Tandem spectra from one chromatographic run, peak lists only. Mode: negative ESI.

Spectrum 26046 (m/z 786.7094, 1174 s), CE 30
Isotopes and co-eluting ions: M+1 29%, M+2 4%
mz 727.6862 abund 999; mz 726.6868 abund 378; mz 568.9976 abund 159; mz 245.7398 abund 151; mz 108.8689 abund 148; mz 134.0349 abund 136

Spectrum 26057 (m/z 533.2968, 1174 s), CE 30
mz 61.9880 abund 999; mz 148.6915 abund 858; mz 61.5022 abund 841; mz 243.3710 abund 790; mz 115.7328 abund 789; mz 235.3394 abund 789; mz 56.9644 abund 767

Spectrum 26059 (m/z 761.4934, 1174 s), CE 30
mz 305.2487 abund 999; mz 303.2328 abund 605; mz 279.2327 abund 415; mz 152.9962 abund 238; mz 281.2485 abund 176; mz 306.2527 abund 134; mz 441.2425 abund 115; mz 725.6825 abund 115; mz 724.6816 abund 88; mz 277.2182 abund 86; mz 304.2376 abund 82; mz 280.2358 abund 39; mz 439.2266 abund 39; mz 502.2829 abund 35; mz 676.3484 abund 34; mz 368.3620 abund 31

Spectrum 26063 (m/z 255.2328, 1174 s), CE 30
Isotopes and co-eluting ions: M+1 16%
mz 255.2327 abund 999; mz 255.1988 abund 60; mz 255.1613 abund 8; mz 255.2875 abund 7; mz 255.3022 abund 6; mz 255.1230 abund 5

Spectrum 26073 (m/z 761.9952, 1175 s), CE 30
mz 305.2486 abund 999; mz 303.2334 abund 525; mz 279.2329 abund 375; mz 152.9954 abund 332; mz 306.2525 abund 188; mz 281.2476 abund 175; mz 304.2380 abund 150; mz 725.6815 abund 90; mz 280.2376 abund 75; mz 441.2397 abund 71; mz 277.2174 abund 59; mz 305.2934 abund 51; mz 439.2267 abund 44; mz 633.5426 abund 43; mz 678.9084 abund 35; mz 282.2521 abund 34

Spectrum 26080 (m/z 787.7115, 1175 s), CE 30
mz 727.6937 abund 999; mz 698.5408 abund 412; mz 254.7545 abund 400; mz 288.1147 abund 369; mz 433.4481 abund 365; mz 464.3914 abund 352

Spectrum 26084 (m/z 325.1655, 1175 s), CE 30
mz 325.1697 abund 999; mz 237.8073 abund 342; mz 87.8667 abund 304

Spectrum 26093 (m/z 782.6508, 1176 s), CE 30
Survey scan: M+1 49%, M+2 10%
mz 324.2546 abund 999; mz 450.7358 abund 134; mz 100.9332 abund 109; mz 285.8675 abund 107; mz 124.8307 abund 105

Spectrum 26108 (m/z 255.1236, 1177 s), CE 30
mz 173.0445 abund 999

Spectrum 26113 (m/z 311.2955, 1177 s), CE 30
mz 311.2983 abund 999; mz 223.2079 abund 549; mz 168.0294 abund 216

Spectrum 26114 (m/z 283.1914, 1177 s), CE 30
mz 201.0246 abund 999

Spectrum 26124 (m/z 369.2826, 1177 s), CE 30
mz 369.2853 abund 999; mz 59.0139 abund 373; mz 122.8937 abund 173; mz 314.9348 abund 162; mz 99.0087 abund 142

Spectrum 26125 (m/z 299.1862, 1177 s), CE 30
mz 59.0140 abund 999; mz 217.0037 abund 830; mz 87.0091 abund 282; mz 281.2148 abund 277; mz 121.0293 abund 253

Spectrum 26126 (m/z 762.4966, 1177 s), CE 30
mz 305.2486 abund 999; mz 303.2332 abund 595; mz 306.2520 abund 359; mz 279.2347 abund 311; mz 152.9961 abund 292; mz 281.2496 abund 212; mz 304.2354 abund 186; mz 441.2411 abund 173; mz 280.2356 abund 119; mz 366.8396 abund 105; mz 493.0346 abund 87; mz 318.9352 abund 85; mz 238.8280 abund 81; mz 89.9278 abund 79

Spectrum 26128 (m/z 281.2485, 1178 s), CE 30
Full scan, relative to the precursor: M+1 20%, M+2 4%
mz 281.2487 abund 999; mz 116.9723 abund 5

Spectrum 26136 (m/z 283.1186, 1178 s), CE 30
mz 201.0253 abund 999

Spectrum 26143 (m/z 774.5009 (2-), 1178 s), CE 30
mz 305.2484 abund 999; mz 303.2330 abund 307; mz 306.2524 abund 164; mz 152.9956 abund 147; mz 441.2418 abund 116; mz 304.2374 abund 46; mz 439.2235 abund 43

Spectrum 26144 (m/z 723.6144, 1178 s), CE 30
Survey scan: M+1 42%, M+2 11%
mz 664.6613 abund 999; mz 420.4238 abund 263; mz 663.6520 abund 236; mz 632.6327 abund 119; mz 100.9341 abund 118; mz 85.9900 abund 85

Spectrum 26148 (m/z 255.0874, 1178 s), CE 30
mz 173.0469 abund 999

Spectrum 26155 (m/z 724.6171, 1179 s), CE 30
mz 664.6613 abund 999; mz 420.4207 abund 211; mz 665.6629 abund 113; mz 632.6294 abund 73; mz 616.6374 abund 68; mz 377.3799 abund 42; mz 225.2228 abund 41; mz 436.4163 abund 38; mz 395.3919 abund 31

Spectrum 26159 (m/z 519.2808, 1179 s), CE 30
mz 59.0138 abund 999; mz 79.8932 abund 397; mz 352.9158 abund 393; mz 74.8757 abund 359; mz 62.0409 abund 356; mz 77.9095 abund 309

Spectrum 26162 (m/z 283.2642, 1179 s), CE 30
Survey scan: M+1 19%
mz 283.2641 abund 999; mz 283.1973 abund 11; mz 283.3470 abund 8; mz 283.1552 abund 6

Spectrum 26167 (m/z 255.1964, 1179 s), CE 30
mz 255.1995 abund 999; mz 87.0086 abund 104

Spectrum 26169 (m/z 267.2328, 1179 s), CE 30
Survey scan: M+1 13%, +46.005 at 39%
mz 267.2322 abund 999; mz 118.3868 abund 73; mz 106.4789 abund 64

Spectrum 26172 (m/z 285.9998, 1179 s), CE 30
mz 59.0137 abund 999; mz 201.9805 abund 157

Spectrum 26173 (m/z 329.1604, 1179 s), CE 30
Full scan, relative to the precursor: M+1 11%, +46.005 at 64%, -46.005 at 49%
mz 59.0138 abund 999; mz 329.1627 abund 512; mz 143.0697 abund 257; mz 87.0090 abund 214; mz 135.9652 abund 182

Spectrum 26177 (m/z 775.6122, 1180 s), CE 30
mz 305.2486 abund 999; mz 306.2516 abund 395; mz 303.2329 abund 298; mz 715.5923 abund 257; mz 152.9953 abund 196; mz 304.2366 abund 121; mz 441.2390 abund 80; mz 716.5920 abund 47; mz 307.2570 abund 45; mz 501.0274 abund 36; mz 305.2937 abund 36; mz 281.9573 abund 31

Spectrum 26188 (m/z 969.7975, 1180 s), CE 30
mz 267.2327 abund 999; mz 268.2361 abund 414; mz 255.2339 abund 353; mz 281.2495 abund 177; mz 282.2526 abund 169; mz 256.2372 abund 152; mz 267.2652 abund 71; mz 283.2556 abund 62; mz 230.1250 abund 52; mz 253.2176 abund 49

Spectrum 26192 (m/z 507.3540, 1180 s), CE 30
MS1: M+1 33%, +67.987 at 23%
mz 59.0139 abund 999; mz 265.3214 abund 324; mz 441.3513 abund 317; mz 456.3053 abund 317

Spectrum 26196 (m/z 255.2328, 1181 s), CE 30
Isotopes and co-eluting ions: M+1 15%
mz 255.2326 abund 999; mz 173.0452 abund 5

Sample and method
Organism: Caenorhabditis elegans
Mass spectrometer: Thermo Orbitrap ID-X Tribrid
Preparation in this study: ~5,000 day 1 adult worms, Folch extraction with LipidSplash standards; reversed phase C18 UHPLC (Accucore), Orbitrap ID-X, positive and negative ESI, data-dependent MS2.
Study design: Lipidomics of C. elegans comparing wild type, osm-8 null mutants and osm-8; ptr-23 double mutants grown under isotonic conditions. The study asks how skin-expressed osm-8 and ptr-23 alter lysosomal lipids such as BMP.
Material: whole worms (day 1 adults)
Medium: NGM plates with OP50, 51 mM NaCl
Time: day 1 adult
Genotype: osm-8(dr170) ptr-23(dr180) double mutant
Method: negative mode lipidomics, C18
Dataset: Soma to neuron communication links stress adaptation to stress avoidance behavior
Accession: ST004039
